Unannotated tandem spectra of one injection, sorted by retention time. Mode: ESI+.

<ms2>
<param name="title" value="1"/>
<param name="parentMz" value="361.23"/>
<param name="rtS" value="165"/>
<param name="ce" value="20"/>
<MZ>155.11 137.10 173.12 95.09 215.13 187.10 109.11 119.09 189.12 229.15 105.07 139.12 201.12</MZ>
<height>999 872 470 416 380 294 260 247 172 149 148 144 142</height>
</ms2>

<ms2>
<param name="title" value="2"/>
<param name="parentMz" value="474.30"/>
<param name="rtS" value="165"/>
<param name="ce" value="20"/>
<MZ>89.06 103.04 474.30 133.09 117.06 457.27 257.18 287.24 103.08 361.28 459.28 441.25 173.03 443.27</MZ>
<height>999 882 783 519 383 373 359 300 246 242 215 207 179 173</height>
</ms2>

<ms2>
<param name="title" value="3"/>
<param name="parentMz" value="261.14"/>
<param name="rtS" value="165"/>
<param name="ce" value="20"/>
<MZ>139.08 157.09 97.07 69.07 111.05 93.07</MZ>
<height>999 669 470 319 291 274</height>
</ms2>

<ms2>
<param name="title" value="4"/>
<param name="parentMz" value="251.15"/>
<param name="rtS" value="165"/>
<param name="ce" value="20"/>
<MZ>129.06 101.06 111.05 251.14 215.13 83.05 89.06 149.08 69.07</MZ>
<height>999 797 713 464 447 399 320 303 302</height>
</ms2>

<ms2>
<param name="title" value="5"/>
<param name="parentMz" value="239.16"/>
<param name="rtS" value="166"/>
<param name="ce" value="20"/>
<MZ>89.06 133.09 224.17 181.09 72.08 103.08 98.06 191.12 87.05 103.04 81.07 95.09 237.13 137.08</MZ>
<height>999 362 361 259 250 132 111 94 92 92 86 84 83 77</height>
</ms2>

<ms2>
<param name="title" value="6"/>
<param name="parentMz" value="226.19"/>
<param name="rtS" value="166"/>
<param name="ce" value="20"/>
<MZ>89.06 133.09 95.09 103.08 209.15 81.07 69.07 83.09 151.10 107.09 180.18 97.10 93.07 67.06</MZ>
<height>999 518 337 282 245 192 176 162 144 135 134 131 115 109</height>
</ms2>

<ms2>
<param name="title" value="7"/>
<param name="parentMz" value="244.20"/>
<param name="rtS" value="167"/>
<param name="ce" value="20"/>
<MZ>226.19 83.09 125.06 95.09 97.11 81.07 69.07 163.15 224.17 97.07 72.08 208.18 180.18 227.19</MZ>
<height>999 382 263 251 250 243 236 235 232 204 184 175 174 171</height>
</ms2>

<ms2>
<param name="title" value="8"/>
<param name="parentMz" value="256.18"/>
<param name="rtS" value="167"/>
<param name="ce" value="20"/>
<MZ>89.06 133.09 239.15 177.12 134.09 151.10 90.07 240.16 181.09 103.04</MZ>
<height>999 556 441 100 61 58 47 44 38 30</height>
</ms2>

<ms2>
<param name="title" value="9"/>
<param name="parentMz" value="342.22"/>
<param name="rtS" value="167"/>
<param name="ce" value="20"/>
<MZ>89.06 103.04 327.21 133.09 325.19 117.06 177.12 103.08 147.11 326.20 91.06 328.21 95.09 249.14</MZ>
<height>999 854 838 388 260 230 119 102 100 77 73 73 73 71</height>
</ms2>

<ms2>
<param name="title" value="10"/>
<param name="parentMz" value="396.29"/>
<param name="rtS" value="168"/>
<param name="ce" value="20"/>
<MZ>85.03 103.04 117.07 325.22 377.27 81.07 95.09 119.09 143.09 131.09 91.06 121.11 93.07 109.11</MZ>
<height>999 968 859 831 779 725 684 672 641 639 595 592 584 560</height>
</ms2>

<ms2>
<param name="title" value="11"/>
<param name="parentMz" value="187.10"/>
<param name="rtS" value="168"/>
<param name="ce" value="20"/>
<MZ>123.09 111.05 101.06 95.09 81.07 137.06 67.06</MZ>
<height>999 878 712 659 639 625 453</height>
</ms2>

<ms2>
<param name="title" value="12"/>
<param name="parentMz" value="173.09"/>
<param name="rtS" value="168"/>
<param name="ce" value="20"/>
<MZ>67.06 109.11</MZ>
<height>999 477</height>
</ms2>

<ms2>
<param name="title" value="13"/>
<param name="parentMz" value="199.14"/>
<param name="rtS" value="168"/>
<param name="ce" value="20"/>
<MZ>72.05 81.07</MZ>
<height>999 867</height>
</ms2>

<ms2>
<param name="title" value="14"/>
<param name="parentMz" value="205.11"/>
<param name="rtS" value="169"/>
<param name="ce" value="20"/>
<MZ>123.09 95.09 169.09 151.08 101.06 81.07 187.10 79.06 105.07 129.06 141.10 111.05</MZ>
<height>999 458 451 358 193 190 166 158 146 122 113 112</height>
</ms2>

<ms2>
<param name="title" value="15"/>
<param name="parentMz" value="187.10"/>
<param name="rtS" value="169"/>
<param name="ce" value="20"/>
<MZ>123.09 111.05 101.06 95.09 81.07 151.08 137.07 79.06 83.05 105.08 67.06</MZ>
<height>999 775 684 589 399 377 374 347 246 244 220</height>
</ms2>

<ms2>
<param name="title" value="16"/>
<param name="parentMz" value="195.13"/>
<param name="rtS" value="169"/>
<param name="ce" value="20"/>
<MZ>138.07 195.09 89.06 103.08</MZ>
<height>999 821 614 474</height>
</ms2>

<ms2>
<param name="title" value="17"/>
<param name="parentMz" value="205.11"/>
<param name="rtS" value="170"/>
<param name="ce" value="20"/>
<MZ>123.09 95.09 101.06 169.09 151.08 105.07 187.10 81.07 111.05 129.06 124.09 83.05 101.03 141.10</MZ>
<height>999 658 425 372 286 205 192 191 186 132 124 116 89 87</height>
</ms2>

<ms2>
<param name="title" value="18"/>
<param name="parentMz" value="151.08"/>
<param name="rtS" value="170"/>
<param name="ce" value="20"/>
<MZ>123.09 105.07</MZ>
<height>999 892</height>
</ms2>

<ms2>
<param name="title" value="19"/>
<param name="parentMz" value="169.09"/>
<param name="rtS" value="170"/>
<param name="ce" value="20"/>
<MZ>123.09 95.09 67.06 81.07 105.07 88.04 79.06</MZ>
<height>999 717 654 641 519 413 356</height>
</ms2>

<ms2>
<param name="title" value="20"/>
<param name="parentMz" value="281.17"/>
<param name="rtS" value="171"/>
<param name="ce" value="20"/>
<MZ>89.06 81.07 133.09 103.04 247.14 67.06</MZ>
<height>999 747 680 661 555 544</height>
</ms2>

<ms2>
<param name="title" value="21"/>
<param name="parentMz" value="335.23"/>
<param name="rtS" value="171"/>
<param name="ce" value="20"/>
<MZ>301.12 283.11 255.12 93.07 81.07 241.10 335.23 109.11</MZ>
<height>999 785 691 468 408 382 373 372</height>
</ms2>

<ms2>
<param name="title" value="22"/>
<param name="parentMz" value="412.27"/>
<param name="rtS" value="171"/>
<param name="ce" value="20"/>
<MZ>141.06 359.23 103.04 119.09 357.28 341.22 93.07 133.11 397.25 107.09 81.07 131.09 117.07 109.07</MZ>
<height>999 605 446 433 363 329 320 300 284 264 264 249 242 236</height>
</ms2>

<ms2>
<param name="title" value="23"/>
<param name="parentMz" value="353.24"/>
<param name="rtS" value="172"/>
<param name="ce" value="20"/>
<MZ>351.22 109.07 117.06 103.04 87.05 121.07 107.05 93.07 95.09 81.07 79.06 91.06</MZ>
<height>999 894 868 841 818 803 801 786 773 765 718 622</height>
</ms2>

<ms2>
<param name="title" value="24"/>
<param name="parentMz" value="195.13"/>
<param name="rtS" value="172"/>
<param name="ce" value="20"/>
<MZ>89.06 138.07 133.09 98.06 195.09 103.08</MZ>
<height>999 140 130 94 88 72</height>
</ms2>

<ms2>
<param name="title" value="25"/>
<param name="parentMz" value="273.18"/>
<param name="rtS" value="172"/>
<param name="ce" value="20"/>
<MZ>123.09 169.09 95.09 151.08 139.08 167.08 187.10 67.06</MZ>
<height>999 482 462 423 312 302 293 207</height>
</ms2>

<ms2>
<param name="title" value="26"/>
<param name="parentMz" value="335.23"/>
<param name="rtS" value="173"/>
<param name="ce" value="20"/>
<MZ>301.13 283.11 241.10 255.12 335.23 91.06 81.07 302.13 95.09 119.09</MZ>
<height>999 813 714 703 468 388 375 361 324 313</height>
</ms2>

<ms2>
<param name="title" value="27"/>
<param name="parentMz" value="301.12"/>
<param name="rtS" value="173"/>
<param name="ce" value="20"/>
<MZ>89.06 283.18 133.09 177.12 284.19 113.07 255.12</MZ>
<height>999 834 675 233 195 128 123</height>
</ms2>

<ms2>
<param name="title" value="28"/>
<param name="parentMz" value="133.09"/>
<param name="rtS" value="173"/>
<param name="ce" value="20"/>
<MZ>86.10</MZ>
<height>999</height>
</ms2>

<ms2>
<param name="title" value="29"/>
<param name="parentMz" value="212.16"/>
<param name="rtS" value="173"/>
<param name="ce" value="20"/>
<MZ>89.06 195.13 133.09 107.07 151.10 90.07 177.12 196.13 97.07</MZ>
<height>999 392 327 77 50 40 39 31 24</height>
</ms2>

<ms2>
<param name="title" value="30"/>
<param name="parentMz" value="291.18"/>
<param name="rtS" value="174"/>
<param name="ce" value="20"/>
<MZ>123.09 169.09 151.08 187.10 95.09 121.07 167.08 141.10 81.07 124.09 105.07 170.10 185.09 255.17</MZ>
<height>999 658 504 457 285 122 121 112 111 96 92 91 74 74</height>
</ms2>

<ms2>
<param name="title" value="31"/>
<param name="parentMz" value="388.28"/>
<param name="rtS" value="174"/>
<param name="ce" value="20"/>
<MZ>155.08 335.23 137.06 317.22 173.09 111.05 109.07 103.04 91.06 95.09 81.07 129.06 69.07 89.06</MZ>
<height>999 683 630 458 446 397 300 253 235 232 216 200 183 179</height>
</ms2>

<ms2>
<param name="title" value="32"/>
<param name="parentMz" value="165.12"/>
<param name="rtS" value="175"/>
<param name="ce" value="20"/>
<MZ>89.06</MZ>
<height>999</height>
</ms2>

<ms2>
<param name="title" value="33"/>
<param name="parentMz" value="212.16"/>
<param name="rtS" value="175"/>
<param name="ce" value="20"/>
<MZ>89.06 133.09 195.13 107.07 151.10 177.12 196.13 90.07 134.09</MZ>
<height>999 393 390 77 60 46 45 34 22</height>
</ms2>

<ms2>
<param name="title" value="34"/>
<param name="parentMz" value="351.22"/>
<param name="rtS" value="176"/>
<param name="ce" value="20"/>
<MZ>351.22 121.07 107.05 81.07 99.08 87.05 109.07 203.15 151.12 115.04 71.09 333.21 95.09 201.12</MZ>
<height>999 975 860 808 794 754 714 613 596 585 577 535 481 426</height>
</ms2>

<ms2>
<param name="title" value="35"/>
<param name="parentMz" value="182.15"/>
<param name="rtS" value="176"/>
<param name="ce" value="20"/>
<MZ>89.06 107.07 103.08</MZ>
<height>999 233 150</height>
</ms2>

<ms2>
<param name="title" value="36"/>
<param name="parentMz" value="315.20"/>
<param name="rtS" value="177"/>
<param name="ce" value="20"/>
<MZ>315.20 269.13 91.06 315.14 151.12 129.08</MZ>
<height>999 410 379 343 327 182</height>
</ms2>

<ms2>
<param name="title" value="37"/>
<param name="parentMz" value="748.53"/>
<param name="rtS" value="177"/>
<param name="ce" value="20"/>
<MZ>89.06 133.09 103.08 147.11 87.05 748.53 191.13 101.10 177.12 87.08 85.07 205.15 145.13 129.10</MZ>
<height>999 818 553 530 287 269 268 228 205 167 155 153 153 135</height>
</ms2>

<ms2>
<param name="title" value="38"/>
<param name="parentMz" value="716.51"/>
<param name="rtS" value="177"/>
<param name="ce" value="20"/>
<MZ>89.06 133.09 103.08 147.11 191.13 87.08 87.05 177.12 129.10 145.13 101.10 161.12 101.06 117.10</MZ>
<height>999 759 416 385 231 176 164 163 150 142 140 124 116 111</height>
</ms2>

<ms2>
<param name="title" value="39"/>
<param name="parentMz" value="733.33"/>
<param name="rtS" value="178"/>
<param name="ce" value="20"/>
<MZ>89.06 133.09 103.08 301.12 147.11 191.13 177.12 733.53 87.08 101.06 101.10 117.10 159.14 235.16</MZ>
<height>999 600 437 369 309 228 226 217 189 178 163 162 126 118</height>
</ms2>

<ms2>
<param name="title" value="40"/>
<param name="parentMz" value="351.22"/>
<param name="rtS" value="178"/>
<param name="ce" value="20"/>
<MZ>351.22 109.07 151.12 121.07 99.08 107.05 87.05 333.21 115.04 71.09 203.15 81.07 167.08 79.06</MZ>
<height>999 839 808 806 693 684 579 514 501 457 450 434 426 312</height>
</ms2>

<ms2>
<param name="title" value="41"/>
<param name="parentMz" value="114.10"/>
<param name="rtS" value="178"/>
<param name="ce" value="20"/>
<MZ>114.10 69.07</MZ>
<height>999 188</height>
</ms2>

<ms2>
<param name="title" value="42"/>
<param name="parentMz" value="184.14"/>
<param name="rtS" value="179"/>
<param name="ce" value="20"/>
<MZ>89.06 123.08 107.08 95.09 107.09 103.08</MZ>
<height>999 324 303 253 242 201</height>
</ms2>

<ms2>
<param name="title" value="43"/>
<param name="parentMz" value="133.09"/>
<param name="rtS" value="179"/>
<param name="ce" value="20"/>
<MZ>86.10</MZ>
<height>999</height>
</ms2>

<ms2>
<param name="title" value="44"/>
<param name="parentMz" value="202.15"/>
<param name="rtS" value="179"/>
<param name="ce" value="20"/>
<MZ>184.14 123.09 95.09 156.14 81.07 79.06 151.08 93.07 185.14 101.06 107.09 69.07</MZ>
<height>999 288 260 252 198 152 148 128 128 122 117 112</height>
</ms2>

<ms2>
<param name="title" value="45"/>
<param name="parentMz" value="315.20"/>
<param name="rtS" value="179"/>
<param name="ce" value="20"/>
<MZ>315.20 71.09 269.14 315.14 91.06 99.09 129.08 151.12 199.12 185.10 181.11 107.05 105.07 87.05</MZ>
<height>999 364 310 274 267 228 205 187 166 162 159 158 146 141</height>
</ms2>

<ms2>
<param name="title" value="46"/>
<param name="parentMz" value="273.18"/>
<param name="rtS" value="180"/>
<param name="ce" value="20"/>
<MZ>123.09 151.08 139.08 167.08 169.09 95.09</MZ>
<height>999 522 351 308 300 299</height>
</ms2>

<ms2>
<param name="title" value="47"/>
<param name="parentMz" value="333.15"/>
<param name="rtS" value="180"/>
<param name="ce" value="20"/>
<MZ>301.12 283.11 255.12 241.10 203.15 302.13 186.10 87.05 284.12 333.15 71.09 256.12 97.07 240.09</MZ>
<height>999 622 578 461 246 213 173 172 148 146 129 123 98 98</height>
</ms2>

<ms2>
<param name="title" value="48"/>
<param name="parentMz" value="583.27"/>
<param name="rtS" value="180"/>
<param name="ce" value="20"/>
<MZ>583.27 581.25 295.12 299.14 297.13 133.09</MZ>
<height>999 268 142 115 108 67</height>
</ms2>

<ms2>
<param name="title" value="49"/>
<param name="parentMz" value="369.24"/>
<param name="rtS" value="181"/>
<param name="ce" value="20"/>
<MZ>117.06 99.08 333.21 351.22 301.22 81.07 103.04 203.15 87.05 151.12 71.09 109.07 219.11</MZ>
<height>999 671 629 613 599 564 558 508 506 484 482 468 388</height>
</ms2>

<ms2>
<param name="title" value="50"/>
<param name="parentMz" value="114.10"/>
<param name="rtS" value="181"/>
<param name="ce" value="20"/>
<MZ>114.10 69.07 79.06 114.07 96.09 70.07</MZ>
<height>999 111 87 70 65 59</height>
</ms2>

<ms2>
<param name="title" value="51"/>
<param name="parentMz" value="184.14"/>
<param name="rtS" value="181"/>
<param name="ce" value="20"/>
<MZ>89.06 123.08 184.14</MZ>
<height>999 335 255</height>
</ms2>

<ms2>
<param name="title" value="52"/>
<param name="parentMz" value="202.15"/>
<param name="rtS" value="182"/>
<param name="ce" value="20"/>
<MZ>184.14 123.09 156.14 185.14 95.09 107.09 79.06 125.10 83.09 81.07 86.10 135.09 100.08 105.07</MZ>
<height>999 193 168 146 138 129 124 113 102 101 101 100 100 92</height>
</ms2>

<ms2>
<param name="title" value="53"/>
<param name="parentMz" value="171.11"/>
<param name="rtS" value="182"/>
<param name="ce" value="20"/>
<MZ>114.10 79.06 107.09 153.10 67.06 95.09</MZ>
<height>999 916 821 720 578 533</height>
</ms2>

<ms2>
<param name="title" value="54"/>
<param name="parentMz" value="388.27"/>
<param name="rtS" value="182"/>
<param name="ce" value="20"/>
<MZ>155.08 335.23 137.06 317.22 111.05 109.07 173.09 81.07 95.09 93.07 129.06 69.07 299.21 101.06</MZ>
<height>999 888 599 593 393 377 374 322 319 287 258 226 220 205</height>
</ms2>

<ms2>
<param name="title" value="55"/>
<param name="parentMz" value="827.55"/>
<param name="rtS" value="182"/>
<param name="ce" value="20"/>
<MZ>89.06 133.09 103.08 147.11 417.25 177.12 827.57 87.08 827.55 145.13 131.11 101.10 337.28 101.06</MZ>
<height>999 645 544 424 418 400 352 339 298 262 236 224 224 217</height>
</ms2>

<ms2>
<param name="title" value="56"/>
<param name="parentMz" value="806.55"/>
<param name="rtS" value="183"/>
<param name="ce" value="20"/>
<MZ>89.06 133.09 103.08 147.11 177.12 417.25 806.58 191.13 806.82 87.08 115.12 129.10 145.13 117.10</MZ>
<height>999 820 566 463 418 340 312 303 258 226 217 211 211 204</height>
</ms2>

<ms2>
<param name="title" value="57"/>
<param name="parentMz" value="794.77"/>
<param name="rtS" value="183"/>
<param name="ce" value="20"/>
<MZ>89.06 133.09 103.08 147.11 177.12 191.13 101.10 87.08 792.55 159.14 161.12 87.05 794.54 101.06</MZ>
<height>999 912 684 567 440 397 311 294 271 227 214 210 192 177</height>
</ms2>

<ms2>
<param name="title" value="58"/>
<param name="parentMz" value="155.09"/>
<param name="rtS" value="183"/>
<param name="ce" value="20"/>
<MZ>109.08 128.08 82.07 100.08 70.07</MZ>
<height>999 659 499 338 281</height>
</ms2>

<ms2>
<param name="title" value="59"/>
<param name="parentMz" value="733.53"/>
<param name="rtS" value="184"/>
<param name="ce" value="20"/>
<MZ>89.06 133.09 103.08 147.11 301.12 101.06 191.13 87.08 177.12 87.05 145.13 101.10 161.12 733.53</MZ>
<height>999 601 495 488 484 282 279 247 222 187 153 151 148 144</height>
</ms2>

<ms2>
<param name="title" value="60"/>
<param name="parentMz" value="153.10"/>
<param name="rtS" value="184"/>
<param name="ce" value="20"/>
<MZ>109.08 128.08 100.08 95.06 82.07</MZ>
<height>999 779 322 183 180</height>
</ms2>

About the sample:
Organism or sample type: Homo sapiens
Instrument: Bruker Impact II QqTOF
Material: serum
Clinical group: compensated NAFLD-related cirrhosis
Method: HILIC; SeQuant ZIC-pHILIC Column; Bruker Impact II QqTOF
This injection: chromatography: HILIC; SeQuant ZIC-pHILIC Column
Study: Cirrhosis-related metabolomics study
Accession: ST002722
